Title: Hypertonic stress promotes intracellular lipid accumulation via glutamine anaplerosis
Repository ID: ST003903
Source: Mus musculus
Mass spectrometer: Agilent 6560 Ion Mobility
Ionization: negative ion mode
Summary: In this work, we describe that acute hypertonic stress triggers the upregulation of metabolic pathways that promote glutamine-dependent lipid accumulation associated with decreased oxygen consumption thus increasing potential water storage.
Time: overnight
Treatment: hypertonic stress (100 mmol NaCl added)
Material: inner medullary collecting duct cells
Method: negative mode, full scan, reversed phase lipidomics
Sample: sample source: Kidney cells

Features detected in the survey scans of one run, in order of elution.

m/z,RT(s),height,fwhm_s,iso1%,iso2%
231.0037,1283,1.3e4,45,-,-
220.9848,1283,1.1e4,287,-,-
1157.0793,1284,8.1e3,88,-,-
1247.0837,1284,7.7e3,15,-,-
254.9878,1285,1.6e4,37,-,-
282.9994,1285,1.1e4,5,-,-
111.0450,1285,9.7e3,272,-,-
238.9949,1286,8.1e3,10,-,-
305.0045,1287,1.5e4,7,-,-
429.0161,1287,1.4e4,90,-,-
297.0020,1287,1.3e4,41,-,-
170.9876,1287,9.2e3,67,-,-
1201.0814,1287,8.1e3,14,-,-
271.0046,1288,1.3e4,30,-,-
243.1599,1288,1.2e4,343,-,-
260.9993,1288,1.0e4,47,-,-
242.9876,1290,1.6e4,12,-,-
230.9875,1290,1.4e4,45,-,-
243.0038,1290,9.4e3,12,-,-
200.9993,1290,7.8e3,20,-,-
327.0015,1291,1.3e4,21,-,-
292.9981,1291,1.2e4,45,-,-
211.0000,1291,9.5e3,287,-,-
371.0097,1292,1.7e4,450,-,-
267.0052,1292,1.3e4,11,-,-
242.9904,1293,1.7e4,91,-,-
336.9987,1293,1.5e4,5,-,-
182.9880,1294,7.7e3,11,-,-
423.0107,1295,2.0e4,444,-,-
623.0327,1295,1.5e4,450,-,-
209.0009,1295,1.1e4,8,-,-
987.0612,1295,1.1e4,438,-,-
1244.9202,1295,7.8e3,15,-,-
311.1690,1296,1.5e4,438,-,-
305.0202,1296,1.1e4,9,-,-
397.0128,1297,1.6e4,443,-,-
304.9972,1298,1.4e4,9,-,-
303.0031,1299,1.4e4,71,-,-
207.0052,1299,8.4e3,4,-,-
212.9993,1301,9.2e3,6,-,-
251.0008,1302,1.3e4,17,-,-
369.0337,1302,1.2e4,9,-,-
295.0020,1303,1.4e4,72,-,-
337.0073,1305,1.6e4,20,-,-
311.0052,1307,1.0e4,39,-,-
381.0085,1308,1.5e4,46,-,-
271.0177,1308,8.5e3,8,-,-
254.9882,1309,1.5e4,22,-,-
250.9942,1309,1.1e4,8,-,-
255.0059,1309,1.0e4,5,-,-
266.9985,1310,1.2e4,45,-,-
251.0100,1311,9.4e3,8,-,-
187.0971,1311,8.6e3,17,-,-
230.9878,1312,1.3e4,34,-,-
206.9884,1312,8.3e3,8,-,-
244.9965,1313,1.4e4,89,-,-
1197.0776,1314,7.7e3,33,-,-
251.0005,1315,1.1e4,8,-,-
387.2017,1316,8.5e3,164,-,-
239.0038,1316,7.9e3,7,-,-
491.0219,1317,1.2e4,13,-,-
212.9987,1317,8.8e3,9,-,-
207.0050,1318,9.2e3,51,-,-
1121.0741,1318,7.8e3,45,-,-
259.0011,1320,2.2e4,457,-,-
304.9970,1320,1.3e4,9,-,-
263.0094,1320,1.0e4,7,-,-
336.9986,1321,1.5e4,31,-,-
347.0067,1321,1.3e4,37,-,-
250.9945,1321,1.2e4,9,-,-
325.0017,1322,1.5e4,50,-,-
212.9960,1322,1.0e4,6,-,-
162.9979,1322,7.8e3,25,-,-
473.0144,1323,1.6e4,195,-,-
264.9955,1324,1.4e4,10,-,-
216.9917,1324,1.2e4,200,-,-
299.1495,1324,8.5e3,72,-,-
223.0170,1324,7.8e3,9,-,-
286.9987,1325,1.8e4,87,-,-
305.0204,1325,1.3e4,9,-,-
251.0088,1325,1.1e4,9,-,-
292.9967,1326,1.1e4,7,-,-
285.0005,1327,1.6e4,268,-,-
271.0177,1327,8.8e3,8,-,-
289.0066,1328,1.7e4,185,-,-
270.9974,1328,1.1e4,8,-,-
238.9947,1328,8.7e3,37,-,-
283.0037,1329,1.4e4,87,-,-
251.0014,1329,1.2e4,16,-,-
239.0109,1329,8.0e3,8,-,-
116.9960,1329,7.7e3,10,-,-
271.0004,1330,1.1e4,27,-,-
199.0003,1330,7.8e3,23,-,-
265.0086,1331,1.0e4,26,-,-
206.9885,1331,8.2e3,19,-,-
369.0044,1332,1.8e4,70,-,-
337.0275,1332,1.3e4,31,-,-
455.0155,1334,2.0e4,447,-,-
327.0025,1335,1.3e4,72,-,-
315.0062,1336,1.4e4,59,-,-
